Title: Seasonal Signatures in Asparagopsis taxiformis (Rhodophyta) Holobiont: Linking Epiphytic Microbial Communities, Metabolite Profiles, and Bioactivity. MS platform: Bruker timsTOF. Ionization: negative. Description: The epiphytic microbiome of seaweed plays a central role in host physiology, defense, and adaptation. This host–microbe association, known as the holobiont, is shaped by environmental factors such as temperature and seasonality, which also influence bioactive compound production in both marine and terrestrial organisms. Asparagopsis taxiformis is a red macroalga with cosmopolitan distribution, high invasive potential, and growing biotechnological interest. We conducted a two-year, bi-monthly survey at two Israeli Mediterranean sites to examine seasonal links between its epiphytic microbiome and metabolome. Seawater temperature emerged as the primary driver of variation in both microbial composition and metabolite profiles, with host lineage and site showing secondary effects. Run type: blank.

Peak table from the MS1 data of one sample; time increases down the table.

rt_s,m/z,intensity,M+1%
27,119.9473,1.5e4,-
28,126.9053,3.5e4,-
29,116.9726,2.9e3,-
30,249.1270,1.3e4,-
30,186.1140,6.9e3,-
30,120.0668,3.8e3,-
30,352.8637,3.8e3,-
30,118.9521,3.7e3,-
30,248.1305,3.6e3,-
30,246.8988,2.8e3,-
30,458.8286,2.7e3,-
30,286.8915,2.5e3,-
30,564.7932,1.7e3,-
32,400.8690,1.4e4,-
32,440.8618,7.2e3,-
32,506.8334,4.8e3,-
32,612.7983,4.2e3,-
32,347.8875,3.0e3,-
32,367.8832,2.9e3,-
32,500.8165,2.7e3,-
32,546.8263,2.2e3,-
32,239.0784,2.1e3,-
32,270.9433,1.9e3,-
32,456.8352,1.8e3,-
33,334.8972,1.3e4,-
33,228.9325,1.2e4,-
33,294.9046,1.1e4,-
33,312.9149,4.5e3,-
33,311.8930,2.5e3,-
33,310.8784,2.0e3,-
33,606.7812,1.9e3,-
33,204.9712,1.8e3,-
33,376.9075,1.7e3,-
34,188.9397,2.0e4,-
34,344.8788,3.0e3,-
34,416.8425,2.6e3,-
34,417.8576,2.2e3,-
34,397.8610,2.1e3,-
34,204.9138,2.0e3,-
34,370.8738,1.9e3,-
34,470.8386,1.8e3,-
35,291.8968,2.9e3,-
35,364.8749,2.6e3,-
35,450.8423,2.1e3,-
36,122.9678,6.2e3,-
36,140.9784,2.1e3,-
37,414.8483,1.9e3,-
38,308.8844,1.6e3,-
41,361.8674,1.7e3,-
41,262.9082,1.6e3,-
43,341.8702,1.6e3,-
47,244.9064,2.0e3,-
49,306.8982,2.3e3,-
52,224.9166,1.8e3,-
54,156.9435,2.3e3,-
54,346.8471,1.9e3,-
55,264.9090,1.8e3,-
70,176.9363,1.8e3,-
75,142.9963,1.8e3,-
104,112.9858,1.6e3,-
144,142.9969,2.0e3,-
152,204.9139,1.6e3,-
158,346.8479,1.6e3,-
183,174.9928,1.6e3,-
189,235.9053,1.6e3,-
196,116.9508,1.9e3,-
235,341.8704,1.6e3,-
245,308.8849,2.0e3,-
251,346.8478,1.7e3,-
252,361.8677,2.1e3,-
257,420.1885,3.5e3,-
258,156.9435,2.4e3,-
258,306.8982,2.2e3,-
264,414.8496,1.8e3,-
266,222.9155,6.2e3,-
268,262.9081,2.2e3,-
277,328.8808,5.8e3,-
277,425.8449,1.7e3,-
282,246.9307,1.9e3,-
282,606.7814,1.7e3,-
283,467.8323,1.6e3,-
284,288.8879,4.2e3,-
286,523.8226,1.6e3,-
290,417.8576,2.6e3,-
291,450.8414,1.9e3,-
292,394.8520,5.8e3,-
297,458.8297,1.7e3,-
305,299.0453,2.0e3,-
305,327.1821,1.8e3,-
305,416.9004,1.8e3,-
307,118.9521,1.6e3,-
313,240.0794,3.8e3,-
315,261.0603,4.3e3,-
315,144.9655,1.6e3,-
316,221.0676,3.9e3,-
317,241.0758,1.6e3,-
318,301.0525,2.7e3,-
319,239.0783,2.0e4,-
325,418.2004,1.9e5,26
325,440.1826,1.0e4,27
